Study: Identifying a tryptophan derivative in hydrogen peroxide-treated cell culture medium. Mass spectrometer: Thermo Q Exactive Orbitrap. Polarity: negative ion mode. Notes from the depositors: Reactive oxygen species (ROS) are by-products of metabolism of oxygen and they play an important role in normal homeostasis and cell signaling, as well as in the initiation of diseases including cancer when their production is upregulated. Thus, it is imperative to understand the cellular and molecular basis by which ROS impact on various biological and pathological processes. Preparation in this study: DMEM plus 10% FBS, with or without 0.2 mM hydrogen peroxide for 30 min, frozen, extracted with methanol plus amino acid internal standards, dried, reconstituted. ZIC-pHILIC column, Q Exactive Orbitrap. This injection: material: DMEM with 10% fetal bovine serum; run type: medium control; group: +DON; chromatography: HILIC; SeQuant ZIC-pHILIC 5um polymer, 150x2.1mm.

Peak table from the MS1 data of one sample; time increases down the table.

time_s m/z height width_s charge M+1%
441 131.083 5.2e4 19 - -
441 308.017 2.4e4 11 - -
441 188.077 2.3e4 17 - -
441 246.005 2.1e4 13 - -
441 335.902 2.0e4 60 - -
441 157.655 2.0e4 13 - -
441 622.995 1.9e4 48 - -
443 130.059 6.8e4 13 - -
443 147.030 3.8e4 5 - -
443 137.074 2.3e4 15 - -
444 384.995 2.2e4 13 - -
445 190.009 1.2e5 18 - -
445 257.078 1.1e5 10 - -
445 303.000 8.5e4 13 1 23
445 262.095 5.7e4 11 - -
445 255.981 3.6e4 16 - -
445 165.990 2.9e4 16 - -
445 224.023 2.5e4 11 - -
445 239.140 1.8e4 17 - -
446 284.077 1.5e5 13 - -
446 155.033 1.1e5 18 - -
446 131.044 1.0e5 11 - -
446 183.992 4.7e4 18 - -
446 301.042 4.1e4 15 - -
446 339.123 3.8e4 17 - -
446 323.983 2.8e4 18 - -
446 289.093 1.8e4 11 - -
448 128.061 1.8e5 11 1 7
448 96.976 1.6e5 8 - -
448 133.080 4.5e4 16 - -
448 195.026 2.9e4 15 - -
448 405.975 2.0e4 13 - -
448 323.024 1.9e4 10 - -
448 306.059 1.8e4 13 - -
449 133.078 6.3e4 15 - -
449 212.017 5.5e4 20 - -
449 168.014 3.0e4 19 - -
449 103.014 2.3e4 15 - -
449 235.072 1.8e4 9 - -
452 310.097 3.2e4 18 - -
452 268.077 1.9e4 14 - -
453 91.039 5.2e4 14 - -
453 364.038 2.2e4 5 - -
453 196.047 1.9e4 15 - -
454 191.030 9.1e4 13 - -
454 218.029 7.6e4 10 - -
454 121.028 6.2e4 13 - -
454 234.994 5.3e4 9 - -
454 93.018 4.6e4 128 - -
454 316.110 4.6e4 22 - -
454 330.069 2.4e4 14 - -
455 267.073 1.6e5 17 - -
455 128.060 1.1e5 9 - -
455 297.990 3.9e4 6 - -
455 143.035 2.4e4 12 - -
455 382.968 2.1e4 5 - -
455 200.042 2.0e4 22 - -
455 265.069 1.8e4 19 - -
457 275.996 3.3e4 9 - -
457 222.874 2.6e4 16 - -
458 224.871 2.4e4 16 - -
459 339.927 6.5e4 14 1 15
459 123.988 5.0e4 15 - -
459 249.893 4.2e4 9 - -
459 251.890 3.3e4 9 - -
459 150.920 3.2e4 12 - -
459 238.058 2.7e4 21 - -
459 162.939 2.5e4 14 - -
459 417.905 2.2e4 14 - -
459 254.089 2.1e4 17 - -
459 164.963 1.8e4 11 - -
459 253.889 1.8e4 5 - -
461 225.926 1.3e5 9 - -
461 231.943 1.2e5 10 - -
461 316.921 6.0e4 9 - -
461 273.076 6.0e4 17 - -
461 222.063 4.8e4 13 - -
461 148.969 3.3e4 16 - -
461 279.085 3.1e4 18 - -
461 226.058 3.1e4 18 - -
461 143.035 3.0e4 14 - -
461 240.074 3.0e4 18 - -
461 252.074 2.8e4 14 - -
461 180.941 2.6e4 11 - -
461 401.899 2.4e4 6 - -
461 293.100 2.1e4 19 - -
461 199.047 2.1e4 17 - -
461 236.079 2.1e4 17 - -
461 270.084 2.0e4 17 - -
461 146.046 2.0e4 26 - -
461 135.955 1.9e4 17 - -
461 253.069 1.7e4 17 - -
461 263.090 1.7e4 10 - -
462 124.983 3.9e4 13 - -
462 186.958 3.1e4 14 - -
462 130.991 2.1e4 17 - -
462 147.962 2.0e4 14 - -
463 101.980 8.0e4 17 - -
463 130.059 5.4e4 6 - -
463 146.932 3.2e4 12 - -
463 357.938 2.3e4 13 - -
464 256.069 2.9e4 17 - -
464 267.085 2.3e4 17 - -
464 251.032 2.1e4 16 - -
464 261.074 1.8e4 18 - -
464 185.962 1.8e4 17 - -
466 131.083 5.2e4 17 - -
466 257.935 2.7e4 14 - -
466 296.074 2.5e4 14 - -
466 252.930 2.3e4 13 - -
467 121.028 6.3e4 19 - -
467 207.945 2.8e4 13 - -
467 315.928 2.4e4 28 - -
467 159.886 2.2e4 22 - -
467 391.909 2.1e4 85 - -
467 188.077 1.7e4 14 - -
468 236.953 7.5e4 31 - -
468 278.125 5.4e4 21 - -
468 130.113 5.3e4 11 - -
468 237.950 5.1e4 30 - -
468 91.039 4.4e4 12 - -
468 295.920 1.8e4 27 - -
468 284.138 1.7e4 18 - -
470 215.064 3.2e4 8 - -
472 239.035 4.3e4 10 - -
472 314.931 3.4e4 34 - -
472 233.021 2.4e4 9 - -
472 304.053 1.8e4 7 - -
474 94.963 7.4e4 28 - -
475 94.997 6.7e4 18 - -
475 144.029 4.2e4 19 - -
475 126.019 2.3e4 18 - -
475 140.985 2.3e4 14 - -
477 194.049 6.6e4 18 - -
477 325.091 5.0e4 14 - -
477 116.034 3.1e4 21 - -
477 154.091 1.9e4 14 - -
477 299.079 1.8e4 26 - -
479 322.009 1.4e5 14 1 22
479 156.052 6.9e4 16 - -
479 331.105 3.7e4 14 - -
479 188.036 3.1e4 18 - -
479 153.060 2.7e4 16 - -
479 320.011 2.6e4 12 - -
480 187.062 1.2e5 11 - -
480 116.024 1.1e5 11 - -
480 106.020 1.1e5 12 - -
480 137.035 1.1e5 18 - -
480 98.024 9.9e4 127 - -
480 117.020 9.0e4 11 - -
480 143.035 5.4e4 10 - -
480 89.013 4.7e4 11 - -
480 169.051 4.7e4 11 - -
480 155.035 4.5e4 13 - -
480 107.015 4.3e4 6 - -
480 196.062 4.3e4 61 - -
480 123.067 3.9e4 22 - -
480 142.040 3.8e4 14 - -
480 93.045 3.7e4 16 - -
480 147.030 3.6e4 10 - -
480 150.039 3.3e4 16 - -
480 267.100 2.4e4 11 - -
480 165.041 2.3e4 37 - -
480 132.019 2.3e4 10 - -
480 215.093 2.2e4 17 - -
480 203.057 2.0e4 14 - -
480 192.077 2.0e4 31 - -
480 123.038 2.0e4 57 - -
480 131.060 1.9e4 9 - -
480 185.046 1.9e4 30 - -
480 144.043 1.8e4 22 - -
480 226.109 1.7e4 20 - -
480 132.031 1.7e4 10 - -
480 120.043 1.7e4 41 - -
482 153.053 7.7e4 14 - -
482 178.073 2.8e4 11 - -
482 199.062 2.7e4 14 - -
482 238.040 2.5e4 17 - -
482 219.088 2.4e4 12 - -
482 176.001 2.4e4 16 - -
482 213.078 2.2e4 26 - -
482 119.151 2.1e4 17 - -
482 377.048 1.9e4 14 - -
483 106.060 9.1e4 21 - -
483 183.067 6.5e4 11 - -
483 205.073 4.0e4 11 - -
483 240.089 2.5e4 14 - -
483 265.057 2.3e4 18 - -
483 406.001 2.2e4 17 - -
483 174.041 1.8e4 29 - -
483 173.065 1.8e4 9 - -
483 238.084 1.8e4 32 - -
483 148.070 1.7e4 13 - -
483 214.109 1.7e4 40 - -
484 225.064 8.0e4 18 - -
484 176.057 4.3e4 11 - -
484 107.015 3.6e4 8 - -
484 189.040 3.3e4 19 - -
484 160.070 2.3e4 11 - -
484 134.059 2.3e4 55 - -
484 197.083 2.1e4 12 - -
484 282.111 1.7e4 30 - -
484 300.014 1.7e4 20 - -
487 124.990 8.6e4 16 - -
488 102.019 4.7e4 20 - -
488 132.067 3.7e4 16 - -
492 121.028 6.4e4 20 - -
493 106.020 7.5e4 9 - -
493 179.057 2.3e4 8 - -
493 147.030 2.1e4 12 - -
495 127.075 3.4e4 25 - -
495 199.037 3.3e4 20 - -
496 189.078 1.1e5 54 1 8
496 103.014 5.4e4 19 - -
496 224.803 2.8e4 15 - -
496 217.835 2.8e4 15 - -
496 139.006 2.8e4 124 - -
496 300.870 2.6e4 14 - -
496 283.078 2.1e4 20 - -
496 316.739 1.7e4 8 - -
499 298.914 2.8e4 89 - -
499 188.905 2.2e4 11 - -
499 178.962 1.7e4 64 - -
500 144.974 1.2e5 411 - -
500 162.959 9.7e4 72 - -
500 106.020 7.5e4 14 - -
500 106.060 7.3e4 9 - -
500 215.837 6.2e4 14 - -
500 91.039 4.9e4 22 - -
500 143.035 4.2e4 11 - -
500 154.061 3.0e4 58 - -
500 358.881 2.9e4 68 - -
500 179.057 2.2e4 5 - -
500 146.046 2.0e4 26 - -
500 172.999 1.9e4 9 - -
500 242.078 1.8e4 15 - -
500 85.564 1.7e4 54 - -
500 272.019 1.7e4 85 - -
504 170.056 3.6e4 16 - -
504 300.904 1.8e4 62 - -
506 187.097 6.1e4 26 - -
506 195.939 1.7e4 83 - -
507 179.056 1.8e4 11 - -
508 194.939 1.5e5 85 - -
508 243.062 3.6e4 16 - -
510 234.932 4.9e4 68 - -
510 172.998 2.8e4 68 - -
510 204.913 2.6e4 73 - -
510 311.902 2.4e4 39 - -
510 180.033 1.9e4 15 - -
511 134.972 1.2e5 85 - -
511 94.996 7.9e4 42 - -
511 180.957 3.9e4 39 - -
511 172.917 2.1e4 12 - -
512 292.892 5.4e4 71 - -
512 222.915 4.4e4 54 - -
516 150.937 2.9e4 127 - -
516 250.037 2.7e4 86 - -
516 152.995 2.0e4 19 - -
518 188.939 8.4e4 70 - -
518 156.954 5.7e4 65 - -
518 161.046 5.1e4 7 - -
518 228.932 4.9e4 65 - -
518 184.062 4.6e4 26 - -
518 173.046 3.3e4 28 - -
518 262.907 1.9e4 38 - -
521 179.034 5.5e4 25 - -
522 255.060 2.0e4 12 - -
523 269.055 5.5e4 15 - -
523 91.039 4.8e4 16 - -
523 115.050 3.1e4 19 - -
523 271.052 1.9e4 13 - -
525 94.963 6.8e4 8 - -
526 157.051 1.5e5 26 - -
526 166.957 5.7e4 88 - -
526 161.046 4.4e4 5 - -
527 116.093 4.2e4 9 - -
527 156.063 3.7e4 17 - -
529 152.001 2.4e4 21 - -
529 262.029 1.8e4 16 - -
529 200.053 1.7e4 17 - -
530 255.132 4.5e4 14 - -
530 261.146 3.4e4 16 - -
530 174.061 2.3e4 16 - -
531 161.046 4.7e4 5 - -
531 121.081 4.5e4 14 - -
531 198.980 3.7e4 23 - -
531 206.046 3.6e4 86 - -
532 290.037 1.1e5 18 - -
532 122.966 7.1e4 89 - -
532 296.051 3.9e4 18 - -
532 135.044 2.2e4 59 - -
534 91.039 4.3e4 5 - -
534 106.021 4.0e4 13 - -
534 116.048 4.0e4 12 - -
535 111.019 6.0e4 28 - -
535 132.029 2.1e4 24 - -
537 161.046 4.1e4 5 - -
538 282.084 7.6e4 15 - -
538 143.034 2.8e4 28 - -
538 259.131 1.8e4 15 - -
542 91.039 4.8e4 10 - -
543 294.035 3.4e4 13 - -
543 179.055 1.9e4 23 - -
543 118.068 1.8e4 13 - -
545 105.018 5.3e4 21 - -
546 117.065 9.7e4 14 - -
548 94.963 8.3e4 26 - -
549 157.051 1.0e5 8 - -
549 242.080 2.4e4 19 - -
549 173.046 2.0e4 7 - -
549 185.083 2.0e4 8 - -
550 106.060 4.8e4 8 - -
552 91.039 4.8e4 15 - -
553 184.062 3.3e4 10 - -
553 283.068 2.7e4 24 - -
553 203.093 1.9e4 15 - -
554 157.051 1.3e5 6 1 9
554 159.067 1.2e5 19 - -
554 118.917 7.0e4 10 - -
554 187.062 4.3e4 11 - -
554 185.083 2.6e4 6 - -
554 146.965 2.5e4 46 - -
554 173.046 2.3e4 9 - -
558 116.927 1.2e5 15 - -
558 151.060 7.6e4 13 - -
558 358.003 2.2e4 15 - -
558 119.049 2.1e4 18 - -
559 393.150 1.7e5 11 1 12
559 383.123 1.3e5 13 1 17
559 194.905 1.1e5 17 - -
559 432.009 4.1e4 13 - -
559 415.132 3.9e4 14 - -
559 236.024 3.5e4 18 - -
559 391.155 3.3e4 17 - -
559 442.037 2.7e4 11 - -
559 220.046 2.6e4 18 - -
559 352.147 2.4e4 11 - -
559 265.044 2.0e4 15 - -
559 192.097 1.9e4 19 - -
560 189.090 1.9e5 17 - -
560 196.074 1.6e5 13 1 7
560 242.041 8.7e4 23 1 12
560 403.177 5.6e4 13 - -
560 342.120 3.6e4 13 - -
560 218.022 2.2e4 21 - -
560 172.070 2.1e4 19 - -
562 170.996 7.6e4 123 - -
562 252.068 5.7e4 25 - -
562 163.039 3.5e4 17 - -
562 405.105 2.7e4 15 - -
562 355.031 2.4e4 13 1 38
562 246.051 2.1e4 21 - -
562 401.182 2.1e4 17 - -
562 245.114 1.8e4 15 - -
563 180.022 4.0e4 15 - -
563 291.066 3.4e4 24 - -
563 308.013 3.2e4 26 - -
563 190.045 2.8e4 15 - -
563 228.049 1.9e4 19 - -
563 260.039 1.8e4 22 - -
564 290.088 1.7e4 19 - -
566 91.039 4.9e4 9 - -
566 106.059 3.8e4 12 - -
567 216.089 6.3e4 11 - -
567 158.046 5.2e4 14 - -
567 283.078 3.7e4 18 - -
567 183.067 3.3e4 11 - -
567 203.093 3.1e4 11 - -
567 287.052 2.8e4 22 - -
567 146.054 2.8e4 14 - -
567 187.073 2.4e4 18 - -
567 176.082 2.4e4 15 - -
567 207.029 1.9e4 15 - -
567 107.055 1.8e4 9 - -
568 159.067 1.8e5 12 - -
568 171.067 1.6e5 14 - -
568 108.019 1.4e5 11 - -
568 175.062 1.4e5 9 - -
568 149.046 1.2e5 14 - -
568 177.077 1.2e5 14 - -
568 90.009 9.3e4 12 - -
568 189.078 9.1e4 14 - -
568 202.073 8.0e4 14 - -
568 161.046 6.2e4 12 - -
568 173.083 6.1e4 8 - -
568 108.056 6.1e4 9 - -
568 160.051 5.9e4 14 - -
568 187.062 5.9e4 12 - -
568 106.020 5.8e4 12 - -
568 116.024 5.8e4 11 - -
568 160.062 5.6e4 12 - -
568 135.067 5.2e4 14 - -
568 184.062 5.1e4 12 - -
568 106.060 4.9e4 16 - -
568 210.078 4.6e4 12 - -
568 93.008 4.3e4 11 - -
568 117.020 4.3e4 13 - -
568 201.077 3.8e4 12 - -
568 193.072 3.7e4 9 - -
